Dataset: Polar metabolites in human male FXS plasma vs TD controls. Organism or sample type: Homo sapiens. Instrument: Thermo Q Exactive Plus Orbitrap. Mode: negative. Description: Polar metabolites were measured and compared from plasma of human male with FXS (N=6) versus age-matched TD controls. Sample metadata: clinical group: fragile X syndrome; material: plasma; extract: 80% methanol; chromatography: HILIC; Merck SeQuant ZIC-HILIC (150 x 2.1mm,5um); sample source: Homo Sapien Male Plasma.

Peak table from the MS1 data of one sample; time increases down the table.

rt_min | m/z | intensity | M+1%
2.25 | 233.012 | 1.1e5 | -
2.25 | 343.132 | 1.1e5 | -
2.27 | 204.981 | 5.1e5 | -
2.27 | 528.295 | 2.8e5 | -
2.27 | 109.028 | 2.0e5 | -
2.27 | 381.205 | 1.5e5 | -
2.27 | 459.276 | 1.5e5 | 38
2.27 | 174.022 | 1.5e5 | -
2.27 | 479.031 | 9.9e4 | -
2.27 | 231.051 | 9.9e4 | -
2.27 | 230.013 | 9.7e4 | -
2.27 | 137.940 | 9.6e4 | -
2.27 | 636.322 | 3.4e5 | 40
2.27 | 247.073 | 8.9e4 | -
2.27 | 453.263 | 8.3e4 | -
2.27 | 299.223 | 7.0e4 | -
2.29 | 242.176 | 5.6e5 | 16
2.29 | 190.050 | 2.3e5 | -
2.29 | 187.089 | 2.3e5 | -
2.29 | 221.104 | 2.2e5 | -
2.29 | 309.208 | 2.0e5 | -
2.29 | 136.039 | 1.9e5 | -
2.29 | 127.039 | 8.7e4 | -
2.30 | 529.298 | 8.4e4 | -
2.30 | 393.156 | 6.6e4 | -
2.30 | 343.213 | 6.6e4 | -
2.32 | 129.091 | 6.2e5 | -
2.32 | 215.002 | 5.8e5 | -
2.32 | 141.091 | 3.9e5 | -
2.32 | 263.129 | 1.7e5 | -
2.32 | 329.176 | 1.4e5 | -
2.32 | 297.207 | 1.2e5 | -
2.32 | 549.217 | 7.5e4 | -
2.32 | 447.312 | 6.6e4 | -
2.32 | 262.621 | 4.6e5 | 26
2.32 | 415.140 | 1.4e5 | 25
2.32 | 331.192 | 1.2e5 | -
2.34 | 146.035 | 5.3e5 | -
2.34 | 133.040 | 4.5e5 | -
2.34 | 96.055 | 4.3e5 | -
2.34 | 116.024 | 4.0e5 | -
2.34 | 94.003 | 3.9e5 | -
2.34 | 158.046 | 3.5e5 | -
2.34 | 150.030 | 3.4e5 | -
2.34 | 123.019 | 3.3e5 | -
2.34 | 164.046 | 3.3e5 | -
2.34 | 214.073 | 2.7e5 | -
2.34 | 133.058 | 2.7e5 | -
2.34 | 132.019 | 2.6e5 | -
2.34 | 135.067 | 2.6e5 | -
2.34 | 156.056 | 2.4e5 | -
2.34 | 89.013 | 2.4e5 | -
2.34 | 204.088 | 1.8e5 | -
2.34 | 191.057 | 1.8e5 | -
2.34 | 135.019 | 1.8e5 | -
2.34 | 176.057 | 1.6e5 | -
2.34 | 224.094 | 1.5e5 | -
2.34 | 84.027 | 1.4e5 | -
2.34 | 117.045 | 1.4e5 | -
2.34 | 232.084 | 1.4e5 | -
2.34 | 223.073 | 1.3e5 | -
2.34 | 147.055 | 1.2e5 | -
2.34 | 243.033 | 1.1e5 | -
2.34 | 287.023 | 1.1e5 | -
2.34 | 93.045 | 8.4e4 | -
2.34 | 229.144 | 7.3e4 | -
2.34 | 242.068 | 6.6e4 | -
2.34 | 415.226 | 1.3e5 | -
2.34 | 483.062 | 8.9e4 | -
2.34 | 485.060 | 6.9e4 | -
2.36 | 207.012 | 4.2e5 | -
2.36 | 285.207 | 1.8e5 | -
2.36 | 156.066 | 1.6e5 | -
2.36 | 495.298 | 1.5e5 | 25
2.36 | 154.099 | 1.4e5 | -
2.36 | 216.981 | 1.0e5 | -
2.36 | 241.108 | 8.9e4 | -
2.36 | 295.174 | 7.7e4 | -
2.37 | 514.285 | 3.8e5 | 32
2.37 | 528.264 | 3.8e5 | 29
2.37 | 234.109 | 1.5e5 | 42
2.37 | 402.214 | 1.1e5 | -
2.37 | 269.151 | 9.2e4 | -
2.37 | 264.626 | 6.7e4 | -
2.39 | 182.045 | 7.2e5 | -
2.39 | 108.019 | 5.7e5 | -
2.39 | 138.066 | 4.2e5 | -
2.39 | 235.117 | 2.3e5 | -
2.39 | 391.226 | 1.7e5 | -
2.39 | 179.071 | 1.3e5 | -
2.39 | 213.077 | 1.1e5 | -
2.39 | 143.070 | 9.3e4 | -
2.39 | 152.034 | 7.3e4 | -
2.39 | 462.178 | 5.1e5 | 22
2.39 | 283.192 | 2.3e5 | -
2.39 | 286.115 | 1.8e5 | 38
2.39 | 327.218 | 1.6e5 | -
2.39 | 447.130 | 1.2e5 | -
2.39 | 325.202 | 8.9e4 | -
2.39 | 327.652 | 7.5e4 | 63
2.39 | 273.171 | 6.7e4 | -
2.39 | 611.381 | 6.4e4 | -
2.41 | 425.232 | 3.2e5 | 27
2.41 | 123.044 | 2.8e5 | -
2.41 | 232.059 | 2.8e5 | -
2.41 | 171.102 | 2.8e5 | -
2.41 | 134.071 | 2.7e5 | -
2.41 | 215.092 | 2.3e5 | -
2.41 | 199.097 | 1.8e5 | -
2.41 | 138.055 | 1.7e5 | -
2.41 | 110.043 | 1.6e5 | -
2.41 | 238.128 | 1.6e5 | -
2.41 | 174.022 | 1.5e5 | -
2.41 | 127.075 | 1.2e5 | -
2.41 | 197.082 | 1.2e5 | -
2.41 | 259.119 | 1.2e5 | -
2.41 | 154.086 | 1.1e5 | -
2.41 | 145.086 | 1.1e5 | -
2.41 | 399.185 | 9.3e4 | -
2.41 | 183.102 | 9.1e4 | -
2.41 | 529.050 | 9.1e4 | -
2.41 | 301.121 | 9.0e4 | -
2.41 | 245.139 | 8.5e4 | -
2.41 | 335.223 | 8.3e4 | -
2.41 | 307.192 | 7.9e4 | -
2.41 | 231.088 | 7.4e4 | -
2.41 | 295.192 | 6.8e4 | -
2.41 | 290.104 | 6.7e4 | -
2.42 | 223.134 | 1.5e5 | -
2.42 | 467.266 | 1.4e5 | -
2.42 | 489.271 | 1.2e5 | -
2.42 | 509.276 | 1.1e5 | 30
2.42 | 431.230 | 1.0e5 | -
2.42 | 269.176 | 1.0e5 | -
2.42 | 473.146 | 9.9e4 | -
2.42 | 471.261 | 9.3e4 | -
2.42 | 313.120 | 9.0e4 | -
2.42 | 277.130 | 7.8e4 | -
2.42 | 313.202 | 7.7e4 | -
2.42 | 281.176 | 7.5e4 | -
2.42 | 397.169 | 7.1e4 | -
2.42 | 271.192 | 7.1e4 | -
2.42 | 531.047 | 7.0e4 | -
2.42 | 405.265 | 6.7e4 | -
2.42 | 462.287 | 6.6e4 | -
2.43 | 378.242 | 5.1e5 | 20
2.43 | 149.060 | 3.0e5 | -
2.43 | 303.669 | 3.0e5 | 49
2.43 | 236.093 | 3.0e5 | -
2.43 | 302.661 | 2.7e5 | 61
2.43 | 608.345 | 2.0e5 | 31
2.43 | 463.307 | 1.9e5 | -
2.43 | 278.990 | 1.5e5 | -
2.43 | 407.281 | 1.3e5 | -
2.43 | 169.123 | 1.2e5 | -
2.43 | 323.187 | 1.1e5 | -
2.43 | 481.245 | 1.0e5 | -
2.43 | 279.989 | 9.9e4 | -
2.43 | 192.066 | 9.3e4 | -
2.43 | 380.258 | 9.1e4 | -
2.43 | 221.074 | 9.1e4 | -
2.43 | 227.129 | 7.8e4 | -
2.43 | 336.658 | 6.9e4 | -
2.43 | 265.109 | 6.8e4 | -
2.43 | 347.163 | 6.3e4 | -
2.44 | 621.329 | 5.2e5 | 37
2.44 | 511.292 | 4.9e5 | 28
2.44 | 525.271 | 2.0e5 | 31
2.44 | 311.666 | 2.0e5 | -
2.44 | 376.226 | 1.8e5 | 20
2.44 | 257.176 | 1.7e5 | -
2.44 | 447.276 | 1.6e5 | 39
2.44 | 443.156 | 1.5e5 | 23
2.44 | 606.328 | 1.1e5 | -
2.44 | 627.376 | 1.1e5 | -
2.44 | 624.340 | 1.1e5 | -
2.44 | 273.108 | 9.7e4 | -
2.44 | 505.209 | 7.7e4 | -
2.44 | 229.062 | 7.0e4 | -
2.46 | 539.251 | 3.3e5 | 31
2.46 | 417.213 | 1.4e5 | 20
2.46 | 255.160 | 7.9e4 | -
2.46 | 164.034 | 7.4e4 | -
2.46 | 309.153 | 6.5e4 | -
2.48 | 95.024 | 5.0e5 | -
2.48 | 224.894 | 4.1e5 | -
2.48 | 222.897 | 3.9e5 | -
2.48 | 184.062 | 3.2e5 | -
2.48 | 183.067 | 3.1e5 | -
2.48 | 200.094 | 3.0e5 | -
2.48 | 133.059 | 2.8e5 | -
2.48 | 188.057 | 2.7e5 | -
2.48 | 79.956 | 2.6e5 | -
2.48 | 152.046 | 2.6e5 | -
2.48 | 203.093 | 2.5e5 | -
2.48 | 233.067 | 2.4e5 | -
2.48 | 166.887 | 2.1e5 | -
2.48 | 206.996 | 2.1e5 | -
2.48 | 188.002 | 1.9e5 | -
2.48 | 169.051 | 1.7e5 | -
2.48 | 178.062 | 1.7e5 | -
2.48 | 200.057 | 1.7e5 | -
2.48 | 162.030 | 1.5e5 | -
2.48 | 199.073 | 1.5e5 | -
2.48 | 122.071 | 1.4e5 | -
2.48 | 100.003 | 1.2e5 | -
2.48 | 252.100 | 1.2e5 | -
2.48 | 188.093 | 1.2e5 | -
2.48 | 226.891 | 1.1e5 | -
2.48 | 125.071 | 8.1e4 | -
2.48 | 231.100 | 7.3e4 | -
2.48 | 312.004 | 6.5e4 | -
2.51 | 173.990 | 3.1e5 | -
2.51 | 146.024 | 2.1e5 | -
2.51 | 311.006 | 1.7e5 | -
2.51 | 94.992 | 1.3e5 | -
2.51 | 118.899 | 1.2e5 | -
2.51 | 153.030 | 1.0e5 | -
2.51 | 99.044 | 8.2e4 | -
2.53 | 89.036 | 7.9e4 | -
2.53 | 154.086 | 7.5e4 | -
2.53 | 139.039 | 7.4e4 | -
2.53 | 203.997 | 6.7e4 | -
2.55 | 367.159 | 5.2e5 | -
2.55 | 90.970 | 4.8e5 | -
2.55 | 248.080 | 4.3e5 | 22
2.55 | 235.121 | 4.2e5 | 16
2.55 | 224.062 | 3.9e5 | -
2.55 | 148.014 | 2.2e5 | -
2.55 | 149.994 | 1.3e5 | -
2.55 | 225.069 | 1.2e5 | -
2.55 | 100.984 | 8.6e4 | -
2.55 | 374.245 | 6.8e4 | -
2.58 | 137.023 | 1.3e5 | -
2.58 | 247.929 | 1.2e5 | -
2.58 | 249.926 | 1.2e5 | -
2.58 | 126.055 | 6.8e4 | -
2.60 | 151.039 | 1.1e5 | -
2.60 | 129.038 | 1.0e5 | -
2.60 | 111.044 | 8.5e4 | -
2.60 | 94.982 | 7.1e4 | -
2.60 | 138.055 | 6.7e4 | -
2.60 | 215.056 | 6.5e4 | -
2.63 | 171.011 | 1.4e5 | -
2.63 | 130.014 | 7.5e4 | -
2.63 | 267.015 | 6.6e4 | -
2.63 | 72.008 | 6.5e4 | -
2.65 | 169.097 | 4.2e5 | -
2.65 | 212.002 | 1.4e5 | -
2.65 | 168.049 | 7.1e4 | -
2.65 | 162.985 | 7.0e4 | -
2.65 | 192.066 | 6.6e4 | -
2.67 | 131.070 | 1.7e5 | -
2.67 | 136.990 | 6.5e4 | -
2.70 | 181.991 | 1.6e5 | -
2.70 | 122.071 | 1.1e5 | -
2.70 | 158.081 | 1.0e5 | -
2.72 | 74.989 | 5.0e5 | -
2.72 | 93.000 | 2.2e5 | -
2.72 | 165.055 | 1.3e5 | -
2.72 | 93.018 | 1.2e5 | -
2.72 | 217.108 | 6.7e4 | -
2.72 | 343.064 | 6.7e4 | -
2.75 | 173.986 | 6.0e5 | -
2.75 | 92.020 | 1.6e5 | -
2.75 | 72.992 | 1.3e5 | -
2.75 | 135.038 | 8.2e4 | -
2.75 | 181.051 | 8.2e4 | -
2.75 | 199.098 | 6.5e4 | -
2.77 | 200.094 | 2.7e5 | -
2.77 | 119.060 | 2.6e5 | -
2.77 | 79.956 | 1.4e5 | -
2.77 | 573.036 | 1.2e5 | -
2.77 | 197.083 | 1.1e5 | -
2.77 | 84.027 | 9.2e4 | -
2.77 | 149.071 | 7.1e4 | -
2.77 | 139.003 | 7.0e4 | -
2.79 | 179.056 | 2.6e5 | -
2.79 | 240.089 | 1.1e5 | -
2.79 | 138.055 | 8.1e4 | -
2.79 | 286.014 | 7.0e4 | -
2.80 | 226.018 | 1.1e5 | -
2.82 | 168.049 | 7.8e4 | -
2.82 | 154.086 | 7.7e4 | -
2.82 | 185.118 | 7.1e4 | -
2.84 | 109.028 | 3.9e5 | -
2.87 | 209.045 | 1.5e5 | -
2.89 | 143.070 | 1.2e5 | -
2.89 | 197.093 | 6.5e4 | -
2.91 | 150.066 | 7.6e5 | -
2.91 | 147.067 | 7.6e5 | -
2.91 | 162.066 | 5.5e5 | -
2.91 | 144.056 | 5.2e5 | -
2.91 | 146.071 | 4.7e5 | -
2.91 | 173.082 | 4.4e5 | -
2.91 | 210.078 | 3.6e5 | -
2.91 | 160.051 | 3.5e5 | -
2.91 | 116.024 | 3.0e5 | -
2.91 | 135.055 | 2.7e5 | -
2.91 | 162.078 | 2.6e5 | -
2.91 | 164.082 | 2.5e5 | -
2.91 | 120.019 | 2.2e5 | -
2.91 | 89.013 | 2.1e5 | -
2.91 | 158.071 | 2.1e5 | -
2.91 | 191.093 | 2.0e5 | -
2.91 | 98.948 | 1.9e5 | -
2.91 | 155.035 | 1.9e5 | -
2.91 | 178.061 | 1.8e5 | -
2.91 | 205.073 | 1.7e5 | -
2.91 | 239.105 | 1.7e5 | -
2.91 | 98.035 | 1.6e5 | -
2.91 | 188.093 | 1.4e5 | -
2.91 | 199.073 | 1.4e5 | -
2.91 | 185.046 | 1.3e5 | -
2.91 | 215.093 | 1.3e5 | -
2.91 | 227.105 | 1.2e5 | -
2.91 | 213.078 | 1.1e5 | -
2.91 | 201.089 | 1.1e5 | -
2.91 | 121.059 | 1.0e5 | -
2.91 | 92.032 | 9.6e4 | -
2.91 | 137.046 | 9.5e4 | -
2.91 | 178.072 | 9.5e4 | -
2.91 | 172.070 | 9.4e4 | -
2.91 | 115.029 | 9.4e4 | -
2.91 | 197.083 | 9.4e4 | -
2.91 | 106.048 | 9.2e4 | -
2.91 | 123.030 | 8.9e4 | -
2.91 | 172.051 | 8.6e4 | -
2.91 | 218.104 | 8.5e4 | -
2.91 | 162.041 | 8.4e4 | -
2.91 | 144.019 | 8.3e4 | -
2.91 | 93.044 | 8.2e4 | -
2.91 | 119.043 | 8.0e4 | -
2.91 | 195.067 | 7.9e4 | -
2.91 | 149.082 | 7.8e4 | -
2.91 | 130.050 | 7.5e4 | -
2.91 | 219.088 | 7.5e4 | -
2.91 | 127.039 | 7.3e4 | -
2.91 | 264.100 | 7.2e4 | -
2.91 | 241.120 | 6.8e4 | -
2.91 | 122.054 | 6.6e4 | -
2.94 | 82.040 | 7.5e5 | -
2.94 | 96.055 | 2.8e5 | -
2.94 | 94.003 | 2.7e5 | -
2.94 | 152.046 | 2.3e5 | -
2.94 | 148.039 | 1.6e5 | -
2.94 | 176.082 | 1.3e5 | -
2.94 | 104.024 | 1.3e5 | -
2.94 | 122.071 | 1.1e5 | -
2.94 | 170.046 | 9.8e4 | -
2.94 | 217.072 | 9.7e4 | -
2.94 | 117.045 | 9.6e4 | -
2.94 | 137.071 | 9.3e4 | -
2.94 | 100.998 | 9.2e4 | -
2.94 | 95.060 | 8.7e4 | -
2.94 | 106.036 | 8.5e4 | -
2.94 | 96.044 | 8.3e4 | -
2.94 | 126.030 | 8.1e4 | -
2.94 | 79.029 | 7.7e4 | -
2.94 | 217.108 | 7.0e4 | -
2.94 | 135.038 | 6.5e4 | -
2.96 | 152.034 | 9.3e4 | -
2.96 | 138.055 | 7.9e4 | -
2.96 | 125.071 | 7.2e4 | -
2.99 | 134.060 | 5.3e5 | -
2.99 | 352.016 | 3.4e5 | 13
2.99 | 162.019 | 1.8e5 | -
2.99 | 238.969 | 8.5e4 | -
2.99 | 179.046 | 7.9e4 | -
2.99 | 105.018 | 7.8e4 | -
3.01 | 194.905 | 6.8e5 | -
3.01 | 101.060 | 3.6e5 | -
3.01 | 145.061 | 1.9e5 | -
3.01 | 97.065 | 1.3e5 | -
3.01 | 156.066 | 9.1e4 | -
3.03 | 192.981 | 4.7e5 | -
3.03 | 190.965 | 2.6e5 | -
3.03 | 144.045 | 1.9e5 | -
3.03 | 429.994 | 7.1e4 | 22
3.06 | 188.035 | 2.6e5 | -
3.06 | 206.046 | 1.1e5 | -
3.06 | 147.055 | 1.1e5 | -
3.06 | 218.068 | 8.3e4 | -
3.06 | 136.990 | 8.0e4 | -
3.06 | 106.043 | 7.0e4 | -
3.08 | 137.007 | 1.3e5 | -
3.08 | 121.003 | 9.9e4 | -
3.08 | 189.041 | 9.0e4 | -
3.08 | 212.057 | 9.0e4 | -
3.08 | 106.048 | 8.6e4 | -
3.08 | 90.970 | 6.6e4 | -
3.08 | 307.130 | 6.4e4 | -
3.11 | 516.014 | 4.7e5 | 22
3.11 | 76.003 | 2.8e5 | -
3.11 | 79.029 | 9.1e4 | -
3.13 | 190.054 | 1.4e5 | -
3.13 | 100.998 | 1.1e5 | -
3.13 | 123.901 | 9.6e4 | -
3.13 | 73.016 | 8.6e4 | -
3.13 | 139.003 | 6.6e4 | -
